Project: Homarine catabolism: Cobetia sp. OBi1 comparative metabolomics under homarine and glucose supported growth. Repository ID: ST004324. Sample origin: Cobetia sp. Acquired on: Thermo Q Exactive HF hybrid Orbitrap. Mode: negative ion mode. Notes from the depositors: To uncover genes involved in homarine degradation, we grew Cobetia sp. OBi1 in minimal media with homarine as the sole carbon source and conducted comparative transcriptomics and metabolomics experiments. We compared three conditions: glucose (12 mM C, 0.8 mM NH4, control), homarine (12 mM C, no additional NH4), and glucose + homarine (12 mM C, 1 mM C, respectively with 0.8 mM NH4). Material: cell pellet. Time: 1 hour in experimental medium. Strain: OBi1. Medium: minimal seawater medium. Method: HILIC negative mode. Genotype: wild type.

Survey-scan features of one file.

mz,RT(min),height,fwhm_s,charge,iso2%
316.045,12.14,2.8e5,11,-,-
61.001,12.14,2.4e5,7,-,-
120.037,12.14,1.7e5,9,-,-
80.011,12.14,1.2e5,135,-,-
61.027,12.14,6.5e4,24,-,-
235.121,12.14,4.8e4,37,-,-
336.899,12.14,4.2e4,25,-,-
139.000,12.14,3.6e4,5,-,-
90.009,12.15,7.5e4,19,-,-
148.051,12.17,1.8e5,8,-,-
131.035,12.17,1.6e5,10,-,-
170.009,12.17,1.1e5,11,-,-
313.045,12.17,1.0e5,11,-,-
345.011,12.17,6.0e4,10,-,-
160.051,12.17,5.5e4,8,-,-
89.013,12.17,3.6e4,14,-,-
122.035,12.19,2.0e5,6,-,-
76.987,12.19,1.7e5,7,-,-
124.051,12.19,1.3e5,28,-,-
93.008,12.19,8.7e4,9,-,-
192.998,12.19,7.1e4,9,-,-
152.046,12.19,5.6e4,14,-,-
108.056,12.19,5.5e4,28,-,-
165.077,12.19,4.2e4,28,-,-
135.035,12.19,3.7e4,7,-,-
92.049,12.21,2.0e5,187,-,-
231.098,12.21,1.0e5,10,-,-
93.019,12.21,9.4e4,6,-,-
112.014,12.21,4.7e4,52,-,-
215.081,12.21,3.4e4,18,-,-
123.019,12.21,3.2e4,14,-,-
141.066,12.22,1.5e5,8,-,-
61.017,12.22,1.3e5,9,-,-
212.131,12.22,8.7e4,39,-,-
348.870,12.22,5.2e4,18,-,-
142.980,12.22,4.4e4,39,-,-
167.996,12.22,4.2e4,8,-,-
239.140,12.22,3.0e4,8,-,-
318.980,12.24,6.4e4,10,-,-
227.078,12.24,5.6e4,7,-,-
246.968,12.24,5.2e4,8,-,-
154.086,12.24,3.6e4,33,-,-
140.993,12.24,3.5e4,48,-,-
111.008,12.24,3.2e4,12,-,-
206.989,12.24,3.1e4,8,-,-
628.057,12.24,3.1e4,11,-,-
168.990,12.25,2.6e5,12,-,-
302.534,12.25,1.7e5,13,2,-
396.957,12.25,3.6e4,6,-,-
141.000,12.27,2.6e5,165,-,-
137.990,12.27,7.3e4,10,-,-
233.078,12.27,5.8e4,14,-,-
197.021,12.29,8.7e4,10,-,-
93.019,12.29,5.1e4,18,-,-
128.009,12.29,4.1e4,40,-,-
99.044,12.29,3.4e4,14,-,-
166.995,12.31,7.5e4,12,-,-
298.971,12.31,5.1e4,13,-,-
98.035,12.31,3.8e4,22,-,-
215.082,12.31,3.7e4,29,-,-
523.147,12.31,3.6e4,6,-,-
227.082,12.32,5.6e4,28,-,-
107.037,12.32,3.9e4,12,-,-
202.073,12.32,3.8e4,23,-,-
201.078,12.32,3.5e4,12,-,-
499.171,12.34,9.4e4,9,-,-
212.134,12.34,6.7e4,7,-,-
165.040,12.34,3.6e4,12,-,-
459.113,12.36,4.3e4,11,-,-
500.203,12.36,3.1e4,13,-,-
389.126,12.38,1.4e5,9,-,-
374.128,12.38,4.1e4,8,-,-
94.963,12.38,3.3e4,5,-,-
416.145,12.39,1.9e5,13,-,-
233.924,12.39,4.1e4,21,-,-
234.921,12.39,3.7e4,12,-,-
122.035,12.41,1.2e5,9,-,-
82.960,12.41,8.0e4,42,-,-
399.155,12.41,5.6e4,10,-,-
391.123,12.41,4.4e4,11,-,-
101.034,12.41,4.2e4,65,-,-
133.040,12.41,3.9e4,22,-,-
375.131,12.43,2.3e5,14,-,-
157.051,12.43,1.1e5,6,-,-
116.933,12.43,1.1e5,90,-,-
355.154,12.43,7.1e4,14,-,-
348.870,12.43,3.7e4,41,-,-
61.010,12.43,3.6e4,22,-,-
133.059,12.43,3.3e4,17,-,-
164.046,12.43,3.2e4,10,-,-
176.929,12.43,3.1e4,24,-,-
326.092,12.45,8.3e4,11,-,-
426.022,12.45,8.2e4,17,-,-
313.931,12.45,6.7e4,24,-,-
142.050,12.45,4.7e4,36,-,-
187.062,12.45,3.1e4,5,-,-
237.028,12.47,9.7e4,12,-,-
166.957,12.47,7.9e4,72,-,-
292.892,12.47,5.5e4,37,-,-
174.961,12.47,4.5e4,43,-,-
61.009,12.47,3.8e4,7,-,-
203.067,12.48,6.0e4,12,-,-
61.036,12.48,5.7e4,13,-,-
139.975,12.48,3.6e4,15,-,-
99.925,12.48,3.6e4,14,-,-
194.067,12.48,3.4e4,12,-,-
368.052,12.50,2.3e5,8,-,-
431.007,12.50,7.6e4,12,-,-
185.003,12.50,5.3e4,8,-,-
139.050,12.50,4.8e4,82,-,-
169.098,12.50,4.3e4,49,-,-
111.008,12.50,3.5e4,25,-,-
160.949,12.50,3.5e4,19,-,-
221.154,12.50,3.3e4,8,-,-
100.984,12.52,2.9e5,88,-,-
125.899,12.52,1.4e5,98,-,-
144.975,12.52,1.2e5,82,-,-
310.902,12.54,1.1e5,24,-,-
272.883,12.54,4.2e4,24,-,-
143.034,12.54,3.6e4,63,-,-
234.932,12.55,7.8e4,17,-,-
122.967,12.55,7.0e4,66,-,-
61.003,12.55,7.0e4,15,-,-
116.959,12.55,4.5e4,23,-,-
99.044,12.55,3.4e4,38,-,-
227.078,12.57,5.0e4,38,-,-
78.972,12.57,3.1e4,12,-,-
194.939,12.59,1.9e5,51,-,-
229.012,12.59,1.8e5,25,-,-
157.011,12.59,9.7e4,52,-,-
188.939,12.59,5.4e4,63,-,-
179.056,12.59,4.4e4,28,-,-
181.014,12.59,3.2e4,11,-,-
300.904,12.59,3.0e4,12,-,-
162.959,12.61,1.1e5,64,-,-
187.062,12.61,4.8e4,4,-,-
138.030,12.61,3.5e4,4,-,-
134.894,12.62,2.7e5,5,-,-
141.066,12.62,1.8e5,9,-,-
215.033,12.62,4.3e4,11,-,-
156.996,12.62,3.2e4,19,-,-
74.993,12.64,1.5e5,79,-,-
322.045,12.64,1.2e5,14,-,-
82.005,12.64,5.8e4,8,-,-
212.020,12.64,5.2e4,14,-,-
336.899,12.64,4.5e4,57,-,-
212.237,12.64,3.2e4,19,-,-
204.913,12.64,3.2e4,5,-,-
124.039,12.64,3.0e4,11,-,-
128.009,12.68,3.4e4,27,-,-
190.972,12.68,3.0e4,13,-,-
267.072,12.71,1.3e5,4,-,-
258.039,12.73,2.2e5,18,-,-
122.035,12.73,1.7e5,5,-,-
124.051,12.73,1.7e5,6,-,-
89.023,12.73,1.7e5,17,-,-
147.067,12.73,1.2e5,6,-,-
182.012,12.73,1.0e5,12,-,-
76.987,12.73,9.2e4,11,-,-
210.078,12.73,4.8e4,9,-,-
89.013,12.73,3.9e4,9,-,-
172.007,12.73,3.0e4,26,-,-
236.988,12.75,4.1e4,12,-,-
61.115,12.79,1.4e5,18,-,-
267.072,12.80,1.2e5,5,-,-
142.980,12.82,5.6e4,12,-,-
160.949,12.82,4.6e4,10,-,-
122.035,12.84,1.9e5,6,-,-
61.017,12.84,1.3e5,9,-,-
84.027,12.84,5.1e4,20,-,-
184.062,12.84,4.8e4,11,-,-
110.024,12.84,4.6e4,84,-,-
120.019,12.84,4.3e4,9,-,-
119.060,12.84,4.0e4,10,-,-
135.030,12.84,3.9e4,7,-,-
174.078,12.84,3.1e4,9,-,-
152.985,12.86,1.1e5,5,-,-
188.057,12.86,4.4e4,17,-,-
526.066,12.86,3.8e4,16,-,-
117.091,12.86,3.2e4,90,-,-
61.115,12.88,1.0e5,9,-,-
240.548,12.89,1.1e5,16,-,-
107.933,12.89,7.3e4,84,-,-
308.099,12.91,2.8e5,11,1,-
678.095,12.91,8.4e4,12,-,-
504.085,12.91,8.0e4,17,-,-
198.954,12.91,3.4e4,27,-,-
61.027,12.93,5.0e4,20,-,-
256.991,12.95,9.1e4,17,-,-
338.544,12.95,6.4e4,12,-,-
122.035,12.97,1.6e5,5,-,-
246.110,12.97,1.0e5,15,-,-
127.050,12.97,5.6e4,15,-,-
107.037,12.97,3.4e4,11,-,-
679.098,12.97,3.2e4,9,-,-
276.932,12.97,3.0e4,13,-,-
241.049,12.98,3.1e4,11,-,-
289.105,13.04,1.7e5,11,-,-
99.925,13.04,4.3e4,33,-,-
134.046,13.04,3.6e4,29,-,-
